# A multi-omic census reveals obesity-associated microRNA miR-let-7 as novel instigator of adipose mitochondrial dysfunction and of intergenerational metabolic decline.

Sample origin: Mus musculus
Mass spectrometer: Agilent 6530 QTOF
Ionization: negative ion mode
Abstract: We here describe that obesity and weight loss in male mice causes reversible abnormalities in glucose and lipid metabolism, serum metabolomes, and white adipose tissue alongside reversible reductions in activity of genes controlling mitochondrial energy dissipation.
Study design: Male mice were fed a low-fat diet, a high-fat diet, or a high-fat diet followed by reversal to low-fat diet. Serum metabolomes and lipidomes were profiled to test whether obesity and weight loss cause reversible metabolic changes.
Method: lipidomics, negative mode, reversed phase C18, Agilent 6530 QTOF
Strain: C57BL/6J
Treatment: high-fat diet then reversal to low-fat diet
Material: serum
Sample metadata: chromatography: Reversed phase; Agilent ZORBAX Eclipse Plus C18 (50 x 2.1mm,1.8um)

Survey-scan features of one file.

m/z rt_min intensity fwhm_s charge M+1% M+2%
921.037 13.56 1.4e3 4 - - -
769.002 13.57 1.5e3 79 - - -
529.003 13.58 2.8e3 10 - - -
531.014 13.60 1.7e3 29 - - -
775.011 13.60 1.5e3 10 - - -
695.012 13.60 1.5e3 12 - - -
449.017 13.60 1.5e3 9 - - -
435.167 13.60 1.1e3 8 - - -
359.187 13.61 1.2e3 40 - - -
551.217 13.62 2.7e3 12 - - -
169.062 13.62 1.2e3 5 - - -
1177.782 13.62 1.2e3 51 - - -
604.999 13.63 1.9e3 53 - - -
352.211 13.63 1.6e3 6 - - -
289.025 13.64 1.4e3 8 - - -
209.007 13.64 1.2e3 5 - - -
656.885 13.65 2.2e3 8 - - -
146.969 13.65 1.5e3 31 - - -
457.002 13.65 1.3e3 8 - - -
1340.988 13.65 1.3e3 97 - - -
568.995 13.65 1.3e3 18 - - -
928.833 13.65 1.2e3 3 - - -
792.861 13.66 2.1e3 13 - - -
217.122 13.66 1.7e3 4 - - -
301.006 13.66 1.6e3 15 - - -
620.025 13.66 1.1e3 11 - - -
1080.985 13.66 1.1e3 35 - - -
283.097 13.66 1.1e3 5 - - -
1648.988 13.66 1.1e3 35 - - -
529.009 13.66 2.3e3 4 - - -
134.046 13.66 1.6e3 108 - - -
909.020 13.66 1.2e3 5 - - -
101.017 13.67 1.9e3 5 - - -
303.001 13.67 1.2e3 72 - - -
410.310 13.68 1.3e3 4 - - -
198.046 13.68 1.2e3 5 - - -
422.992 13.69 1.4e3 29 - - -
1044.045 13.69 1.3e3 47 - - -
212.098 13.70 1.2e3 5 - - -
370.012 13.70 1.2e3 7 - - -
1038.020 13.70 1.1e3 6 - - -
1031.008 13.70 1.1e3 14 - - -
695.011 13.71 1.7e3 11 - - -
225.999 13.71 1.6e3 2 - - -
142.118 13.71 1.3e3 4 - - -
560.996 13.71 1.2e3 10 - - -
467.006 13.71 1.1e3 6 - - -
363.138 13.71 1.1e3 23 - - -
159.076 13.72 2.8e3 8 - - -
100.997 13.72 2.1e3 6 - - -
448.024 13.73 1.2e3 7 - - -
363.250 13.73 1.1e3 25 - - -
440.997 13.74 2.2e3 36 - - -
422.128 13.74 1.6e3 20 - - -
939.005 13.74 1.2e3 42 - - -
200.972 13.74 1.1e3 8 - - -
353.213 13.74 1.1e3 9 - - -
456.025 13.74 1.1e3 5 - - -
113.072 13.75 3.1e3 3 - - -
99.007 13.75 1.2e3 34 - - -
650.013 13.75 1.1e3 18 - - -
547.018 13.75 1.4e3 34 - - -
253.035 13.76 2.0e3 4 - - -
693.004 13.78 2.8e3 29 - - -
335.032 13.78 2.7e3 11 - - -
270.090 13.78 1.5e3 72 - - -
997.010 13.78 1.4e3 126 1 59 -
161.046 13.78 1.3e3 6 - - -
624.970 13.78 1.1e3 13 - - -
656.887 13.78 1.1e3 5 - - -
1062.011 13.79 1.2e3 53 - - -
212.101 13.80 1.3e3 8 - - -
941.010 13.80 1.2e3 17 - - -
286.185 13.80 1.1e3 29 - - -
294.179 13.80 1.1e3 26 - - -
240.979 13.80 2.9e3 71 - - -
529.004 13.80 2.6e3 7 - - -
613.010 13.80 1.8e3 23 - - -
457.004 13.80 1.2e3 5 - - -
620.030 13.80 1.2e3 18 - - -
938.004 13.80 1.1e3 38 - - -
1029.012 13.80 1.1e3 5 - - -
777.019 13.81 1.6e3 33 - - -
203.104 13.81 1.2e3 7 - - -
169.061 13.81 1.2e3 6 - - -
138.021 13.81 1.2e3 24 - - -
289.022 13.82 1.5e3 3 - - -
1101.007 13.82 1.5e3 52 - - -
309.176 13.82 1.2e3 4 - - -
422.136 13.84 1.5e3 6 - - -
489.297 13.84 1.1e3 20 - - -
963.027 13.84 1.1e3 19 1 81 -
551.216 13.85 2.7e3 5 - - -
100.998 13.85 2.4e3 6 - - -
253.032 13.85 2.0e3 16 - - -
939.005 13.85 1.2e3 4 - - -
203.102 13.85 1.6e3 36 - - -
793.017 13.85 1.4e3 18 - - -
370.008 13.85 1.3e3 6 - - -
309.172 13.85 1.3e3 8 - - -
445.991 13.85 1.3e3 29 - - -
1080.991 13.85 1.3e3 34 - - -
142.115 13.86 1.4e3 10 - - -
174.003 13.86 1.2e3 22 - - -
384.177 13.86 1.1e3 11 - - -
435.167 13.86 1.1e3 30 - - -
307.028 13.87 2.8e3 179 - - -
724.998 13.87 1.5e3 37 - - -
233.030 13.88 1.7e3 26 - - -
958.982 13.88 1.5e3 59 - - -
170.006 13.88 1.1e3 3 - - -
456.997 13.89 1.4e3 5 - - -
404.992 13.89 1.1e3 23 - - -
611.003 13.90 3.0e3 27 - - -
529.007 13.90 2.3e3 3 - - -
217.122 13.90 1.6e3 11 - - -
373.202 13.90 1.6e3 47 - - -
239.001 13.90 1.5e3 22 - - -
353.213 13.90 1.3e3 4 - - -
498.021 13.90 1.2e3 15 - - -
456.028 13.90 1.2e3 7 - - -
203.032 13.91 2.0e3 24 - - -
827.027 13.91 1.4e3 13 - - -
1081.000 13.91 1.1e3 4 - - -
775.011 13.92 1.8e3 13 - - -
881.036 13.92 1.5e3 27 - - -
363.136 13.92 1.1e3 11 - - -
440.996 13.93 2.2e3 13 - - -
155.032 13.93 1.6e3 6 - - -
605.001 13.94 2.2e3 23 - - -
241.094 13.95 1.2e3 6 - - -
270.090 13.95 1.3e3 11 - - -
253.031 13.96 1.8e3 14 - - -
423.122 13.96 1.3e3 14 - - -
793.016 13.96 1.3e3 8 - - -
382.131 13.96 1.2e3 2 - - -
144.993 13.96 1.1e3 5 - - -
276.992 13.97 2.5e3 19 - - -
613.016 13.97 1.9e3 20 - - -
857.011 13.97 1.6e3 26 - - -
212.097 13.97 1.2e3 12 - - -
594.974 13.97 1.1e3 8 - - -
139.009 13.98 1.5e3 27 - - -
219.007 13.98 1.1e3 19 - - -
538.027 13.99 1.5e3 23 - - -
938.998 13.99 1.3e3 4 - - -
169.059 13.99 1.2e3 3 - - -
226.985 13.99 1.1e3 5 - - -
1101.005 13.99 1.3e3 6 - - -
271.084 13.99 1.3e3 4 - - -
381.160 13.99 1.1e3 4 - - -
777.015 14.00 1.5e3 11 - - -
650.995 14.00 1.5e3 34 - - -
457.000 14.00 1.4e3 21 - - -
227.201 14.00 1.4e3 20 - - -
367.035 14.00 1.2e3 6 - - -
580.025 14.00 1.2e3 28 - - -
279.231 14.01 1.9e3 7 - - -
520.908 14.01 1.4e3 10 - - -
101.001 14.02 2.5e3 11 - - -
400.143 14.03 1.1e3 12 - - -
605.001 14.04 2.3e3 24 - - -
441.001 14.04 2.2e3 8 - - -
341.110 14.04 1.6e3 4 - - -
560.991 14.04 1.2e3 25 - - -
620.031 14.04 1.1e3 2 - - -
445.985 14.04 1.1e3 8 - - -
383.012 14.04 1.1e3 13 - - -
327.112 14.04 1.1e3 14 - - -
289.020 14.04 1.4e3 5 - - -
221.002 14.04 1.2e3 9 - - -
793.018 14.05 1.4e3 22 - - -
382.136 14.05 1.4e3 7 - - -
356.967 14.05 1.4e3 28 - - -
896.997 14.05 1.3e3 71 - - -
1648.992 14.05 1.1e3 29 - - -
775.005 14.06 1.7e3 3 - - -
827.037 14.06 1.2e3 5 - - -
261.135 14.06 1.1e3 6 - - -
1183.016 14.07 1.1e3 4 - - -
203.032 14.08 1.8e3 16 - - -
169.064 14.08 1.3e3 17 - - -
483.133 14.08 1.2e3 23 - - -
181.066 14.09 1.2e3 6 - - -
456.024 14.09 1.1e3 12 - - -
299.149 14.09 1.1e3 5 - - -
370.011 14.09 1.3e3 10 - - -
325.183 14.10 1.1e3 9 - - -
613.011 14.11 1.9e3 18 - - -
415.305 14.11 1.2e3 43 - - -
859.016 14.11 1.2e3 44 - - -
850.999 14.11 1.2e3 6 - - -
113.071 14.12 2.8e3 4 - - -
520.968 14.12 2.1e3 14 - - -
363.250 14.12 1.2e3 29 - - -
100.998 14.13 2.3e3 11 - - -
270.093 14.13 1.3e3 7 - - -
486.991 14.14 1.5e3 6 - - -
169.019 14.14 1.3e3 5 - - -
198.046 14.14 1.1e3 9 - - -
